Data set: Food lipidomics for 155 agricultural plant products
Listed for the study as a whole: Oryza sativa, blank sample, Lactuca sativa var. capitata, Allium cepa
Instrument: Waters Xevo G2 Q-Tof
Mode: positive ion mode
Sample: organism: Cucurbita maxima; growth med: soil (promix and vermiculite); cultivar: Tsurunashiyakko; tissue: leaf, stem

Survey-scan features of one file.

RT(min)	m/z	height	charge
2.05	584.418	3.6e2	-
2.05	253.184	3.1e2	-
2.06	812.498	8.0e2	-
2.06	701.447	5.0e2	-
2.06	611.224	4.0e2	-
2.07	812.511	1.1e3	1
2.07	286.226	4.2e2	-
2.07	599.411	3.4e2	-
2.07	188.958	6.8e2	-
2.07	799.494	6.2e2	-
2.07	522.353	4.8e2	-
2.07	281.243	3.1e2	-
2.08	336.329	1.3e3	-
2.08	602.428	1.1e3	-
2.08	600.426	7.1e2	-
2.08	611.206	4.7e2	-
2.08	285.223	1.4e3	-
2.08	620.437	1.1e3	-
2.08	149.025	4.3e2	-
2.08	269.201	3.1e2	-
2.08	798.484	1.0e3	-
2.08	259.206	6.6e2	-
2.08	718.474	4.4e2	-
2.09	688.479	3.4e2	-
2.09	149.926	1.0e3	-
2.09	583.417	7.9e2	-
2.09	228.198	6.8e2	-
2.09	144.981	4.6e2	-
2.09	149.937	3.2e2	-
2.10	798.497	9.7e2	-
2.10	719.465	4.0e2	-
2.10	285.218	1.5e3	-
2.10	147.934	1.1e3	-
2.10	770.450	3.8e2	-
2.12	700.454	1.6e3	1
2.12	312.363	5.3e2	-
2.12	771.487	4.9e2	-
2.12	352.325	8.6e2	-
2.12	311.164	6.7e2	-
2.12	358.370	6.7e2	-
2.12	375.269	5.2e2	-
2.12	615.406	3.7e2	-
2.12	392.282	3.2e2	-
2.12	628.247	3.1e2	-
2.13	840.545	9.8e2	1
2.13	602.439	8.6e2	-
2.13	311.172	5.3e2	-
2.13	170.125	4.5e2	-
2.13	845.502	3.6e2	-
2.14	512.340	8.2e2	-
2.14	625.436	5.3e2	-
2.14	300.289	5.0e2	-
2.14	861.489	3.6e2	-
2.15	184.074	1.4e3	-
2.15	857.550	5.8e2	-
2.15	584.413	5.5e2	-
2.15	188.955	3.7e2	-
2.15	541.336	3.3e2	-
2.15	391.287	3.1e2	-
2.16	1078.551	6.8e2	-
2.16	658.412	6.1e2	-
2.16	857.535	5.1e2	-
2.16	829.519	3.6e2	-
2.17	1078.233	6.9e2	-
2.17	624.437	6.4e2	-
2.17	1077.549	5.9e2	-
2.17	838.538	5.1e2	-
2.17	634.425	4.0e2	-
2.18	1078.874	3.8e2	-
2.19	496.346	4.5e2	-
2.20	179.070	9.8e2	-
2.21	149.021	3.7e2	-
2.21	161.060	3.0e2	-
2.23	170.127	9.8e2	-
2.24	599.405	1.0e3	-
2.24	602.416	7.4e2	-
2.24	190.956	5.4e2	-
2.24	812.508	5.9e2	-
2.24	603.426	5.1e2	-
2.24	463.178	3.7e2	-
2.26	264.245	1.3e3	-
2.26	585.414	5.3e2	-
2.27	185.116	8.6e2	-
2.27	139.044	4.6e2	-
2.29	118.088	3.3e2	-
2.32	646.449	1.2e3	1
2.32	619.419	9.2e2	-
2.32	726.485	5.1e2	-
2.32	629.458	4.4e2	-
2.33	593.282	5.6e2	-
2.34	167.032	3.0e2	-
2.34	149.932	9.5e2	-
2.34	568.400	5.5e2	-
2.34	720.473	5.1e2	-
2.34	423.306	5.0e2	-
2.34	197.002	4.3e2	-
2.34	559.389	3.8e2	-
2.34	755.457	3.8e2	-
2.34	986.582	3.2e2	-
2.34	141.091	3.0e2	-
2.35	1082.886	9.2e2	3
2.35	300.294	6.3e2	-
2.35	800.519	2.9e2	-
2.37	580.395	1.6e3	1
2.37	387.130	1.6e3	-
2.37	333.152	9.2e2	-
2.37	620.443	3.5e2	-
2.37	660.416	2.9e2	-
2.38	413.362	1.3e3	-
2.38	738.474	5.8e2	-
2.38	296.268	4.0e2	-
2.38	721.463	3.4e2	-
2.38	703.468	3.2e2	-
2.38	335.152	3.2e2	-
2.39	581.414	9.5e2	-
2.39	285.221	3.4e2	-
2.40	624.410	6.4e2	-
2.40	639.377	4.4e2	-
2.40	153.127	4.0e2	-
2.40	821.513	3.0e2	-
2.41	623.406	8.8e2	-
2.41	271.278	5.2e2	-
2.41	785.453	5.1e2	-
2.41	149.025	3.9e2	-
2.42	680.478	8.7e2	-
2.42	681.490	4.0e2	-
2.42	660.487	3.4e2	-
2.42	354.333	3.2e2	-
2.42	525.386	3.0e2	-
2.42	219.173	2.9e2	-
2.44	170.125	3.5e2	-
2.45	283.205	3.4e2	-
2.45	525.362	3.1e2	-
2.46	638.439	1.1e3	-
2.46	620.434	3.0e2	-
2.48	790.511	7.4e2	-
2.48	282.280	6.8e2	-
2.48	188.963	5.4e2	-
2.48	688.489	4.7e2	-
2.50	617.432	9.8e2	-
2.50	712.489	5.1e2	-
2.50	825.564	4.6e2	-
2.53	678.476	1.4e3	1
2.53	869.259	7.5e2	-
2.53	491.356	6.1e2	-
2.53	654.427	5.9e2	-
2.53	601.276	4.7e2	-
2.53	371.103	4.3e2	-
2.53	129.101	3.2e2	-
2.56	167.106	9.5e2	-
2.56	748.481	6.1e2	1
2.56	509.364	4.1e2	-
2.56	301.215	3.8e2	-
2.57	840.544	1.5e3	-
2.57	1077.563	7.8e2	-
2.57	184.077	6.5e2	-
2.57	619.449	3.4e2	-
2.57	239.240	3.1e2	-
2.58	265.253	1.0e3	-
2.58	379.276	8.3e2	-
2.58	374.327	7.9e2	-
2.60	828.549	9.7e2	-
2.60	147.933	8.9e2	-
2.61	824.557	1.4e3	-
2.61	418.772	1.1e3	-
2.61	419.281	3.8e2	-
2.63	786.499	1.2e3	-
2.65	170.129	7.0e2	-
2.65	688.500	6.4e2	-
2.65	271.274	5.4e2	-
2.67	600.342	1.2e3	-
2.67	147.931	9.5e2	-
2.67	812.548	4.7e2	-
2.67	710.475	3.0e2	-
2.68	492.350	1.3e3	-
2.68	968.594	5.1e2	-
2.69	509.372	1.2e3	-
2.69	223.161	5.1e2	-
2.69	645.422	5.1e2	-
2.69	391.282	4.5e2	-
2.69	155.110	2.9e2	-
2.71	509.368	1.3e3	-
2.71	188.955	7.5e2	-
2.71	659.479	5.0e2	-
2.71	191.142	4.6e2	-
2.71	271.224	4.6e2	-
2.71	367.257	4.6e2	-
2.72	565.419	4.8e2	-
2.72	299.206	4.4e2	-
2.72	773.525	4.3e2	-
2.72	175.152	3.6e2	-
2.72	118.087	3.5e2	-
2.74	991.559	1.1e3	-
2.74	617.423	8.7e2	1
2.75	842.550	3.4e2	-
2.76	811.519	1.0e3	-
2.77	826.537	4.4e2	-
2.79	586.417	3.1e2	-
2.79	427.361	3.0e2	-
2.82	420.782	1.2e3	-
2.82	712.496	4.2e2	-
2.84	211.170	1.4e3	-
2.84	175.148	8.8e2	-
2.84	440.788	7.7e2	2
2.84	188.959	6.8e2	-
2.84	520.349	6.1e2	-
2.84	444.382	4.7e2	-
2.84	777.523	3.0e2	-
2.85	419.768	7.0e2	-
2.85	520.358	6.0e2	-
2.85	421.790	3.1e2	-
2.86	491.343	1.4e3	1
2.86	190.958	9.7e2	-
2.86	604.443	9.2e2	-
2.86	601.320	6.9e2	-
2.86	851.584	6.5e2	-
2.88	350.259	1.5e3	-
2.88	567.428	9.3e2	-
2.88	846.570	6.5e2	-
2.88	342.263	6.0e2	-
2.88	772.512	3.3e2	-
2.88	842.595	3.2e2	-
2.91	310.310	1.1e3	-
2.91	147.932	9.1e2	-
2.91	865.572	8.1e2	-
2.91	421.283	7.1e2	-
2.91	971.615	5.8e2	-
2.91	423.785	4.6e2	-
2.91	699.525	3.8e2	-
2.93	410.778	1.6e3	2
2.93	818.551	1.3e3	-
2.93	427.355	5.0e2	-
2.93	569.429	4.3e2	-
2.94	755.504	8.4e2	1
2.94	672.457	7.1e2	-
2.94	628.464	6.9e2	-
2.94	828.484	4.9e2	-
2.94	342.312	2.9e2	-
2.96	622.440	1.5e3	-
2.96	796.551	1.3e3	1
2.96	827.546	6.8e2	-
2.96	688.482	6.7e2	-
2.96	361.252	5.6e2	-
2.96	565.399	4.5e2	-
2.96	815.558	3.6e2	-
2.97	627.464	8.9e2	-
2.97	446.374	5.4e2	-
2.97	689.494	4.4e2	-
2.99	170.129	6.8e2	-
2.99	882.589	6.7e2	-
3.00	429.374	4.6e2	-
3.01	411.360	5.8e2	-
3.01	810.566	4.8e2	-
3.01	425.296	4.7e2	-
3.01	752.483	4.1e2	-
3.02	849.483	3.3e2	-
3.02	129.101	3.0e2	-
3.03	617.427	3.9e2	-
3.05	442.802	1.1e3	-
3.05	435.300	7.7e2	2
3.05	852.610	7.4e2	-
3.05	171.148	5.2e2	-
3.05	491.350	4.8e2	-
3.05	492.367	3.0e2	-
3.07	413.787	1.1e3	-
3.07	351.269	6.6e2	-
3.07	799.560	5.4e2	-
3.07	683.528	5.3e2	-
3.07	421.788	5.3e2	-
3.07	629.425	4.5e2	-
3.11	191.070	1.2e3	-
3.11	413.265	9.4e2	-
3.11	190.956	7.7e2	-
3.11	261.150	7.5e2	-
3.11	770.540	7.2e2	-
3.11	449.326	7.1e2	-
3.11	411.776	6.5e2	-
3.11	443.292	3.9e2	-
3.11	429.238	3.7e2	-
3.15	773.539	1.0e3	-
3.15	836.557	7.0e2	-
3.15	797.566	6.3e2	-
3.15	792.523	4.7e2	-
3.15	770.522	4.2e2	-
3.15	753.501	4.0e2	-
3.16	442.289	7.0e2	-
3.16	825.571	6.7e2	-
3.16	773.552	6.4e2	-
3.16	413.391	3.1e2	-
3.18	791.532	8.8e2	-
3.18	568.399	6.8e2	-
3.18	338.764	5.2e2	-
3.19	796.549	1.5e3	-
3.19	408.771	1.1e3	-
3.19	801.545	1.1e3	-
3.19	800.547	9.8e2	-
3.19	748.494	7.4e2	-
3.19	817.528	4.1e2	-
3.19	699.446	3.4e2	-
3.21	331.772	1.1e3	-
3.21	818.559	1.0e3	-
3.21	142.027	1.0e3	-
3.21	393.282	6.4e2	-
3.21	842.572	6.0e2	-
3.21	421.796	5.4e2	-
3.21	413.800	5.1e2	-
3.21	741.495	4.1e2	-
3.21	433.286	3.5e2	-
3.23	814.567	6.8e2	-
3.23	662.544	6.6e2	-
3.23	782.550	5.8e2	1
3.23	780.536	5.5e2	-
3.23	163.063	4.2e2	-
3.23	779.538	3.6e2	-
3.26	765.473	1.3e3	-
3.26	783.513	9.1e2	-
3.26	804.533	8.1e2	-
3.26	442.806	5.6e2	-
3.29	1313.748	8.6e2	-
3.29	761.496	7.8e2	-
3.29	811.571	6.9e2	-
3.29	802.572	9.4e2	-
3.29	1095.449	7.4e2	-
3.29	1314.139	6.7e2	-
3.29	790.529	5.9e2	-
3.29	760.491	4.8e2	-
3.29	779.515	4.0e2	-
3.29	716.525	3.9e2	-
3.29	714.531	3.0e2	-
3.30	1310.332	1.2e3	-
3.30	1313.923	7.3e2	-
3.31	774.561	7.5e2	-
3.31	712.503	4.8e2	-
3.31	335.261	4.6e2	-
3.31	411.346	3.0e2	-
3.32	840.546	1.2e3	-
3.32	710.458	4.8e2	-
3.32	804.508	4.6e2	-
3.32	321.321	4.3e2	-
3.32	171.146	3.5e2	-
3.33	425.797	1.6e3	2
3.33	688.494	9.9e2	-
3.33	690.508	5.8e2	-
3.34	579.455	1.4e3	-
3.34	404.772	1.3e3	-
3.34	794.525	1.1e3	-
3.34	823.574	9.9e2	-
3.34	795.540	8.1e2	-
3.38	322.264	1.5e3	-
3.38	147.932	8.4e2	-
3.38	776.523	8.2e2	-
3.38	798.565	8.2e2	-
3.38	188.959	6.8e2	-
3.41	149.931	7.7e2	-
3.41	190.958	5.3e2	-
3.43	1311.334	7.2e2	-
3.43	279.157	6.8e2	-
3.43	371.319	3.2e2	-
3.45	413.799	1.5e3	-
3.45	189.163	9.8e2	-
3.45	145.102	6.3e2	-
3.48	959.555	1.2e3	-
3.48	322.769	7.4e2	-
3.59	188.956	5.6e2	-
3.62	701.541	3.2e2	-
3.66	808.538	1.5e3	-
3.69	820.546	9.8e2	-
3.73	549.410	9.7e2	-
3.80	1475.035	6.5e2	-
3.80	807.540	6.0e2	-
3.80	774.532	4.5e2	-
3.84	1464.025	1.3e3	-
3.84	1451.019	5.6e2	-
3.84	1500.022	3.9e2	-
3.87	1520.044	9.2e2	-
3.91	1482.056	1.3e3	-
3.94	1516.061	1.2e3	-
3.94	1529.091	8.6e2	-
3.94	761.521	4.6e2	-
3.98	337.266	6.2e2	-
4.02	1522.093	1.5e3	-
4.02	1530.067	7.0e2	-
4.02	149.934	5.4e2	-
4.02	1458.041	4.2e2	-
4.02	1562.128	4.1e2	-
4.05	755.528	1.2e3	-
4.09	322.771	1.4e3	-
4.09	903.568	1.1e3	-
4.09	393.284	7.8e2	-
4.12	713.507	1.4e3	-
4.12	793.588	7.4e2	-
4.16	1446.055	1.4e3	-
4.16	1567.142	6.2e2	-
4.16	1521.101	5.2e2	-
4.16	1503.126	4.6e2	-
4.16	828.595	4.0e2	-
4.20	1488.090	8.3e2	-
4.20	763.577	7.5e2	-
4.20	949.597	5.1e2	-
4.23	413.798	1.2e3	-
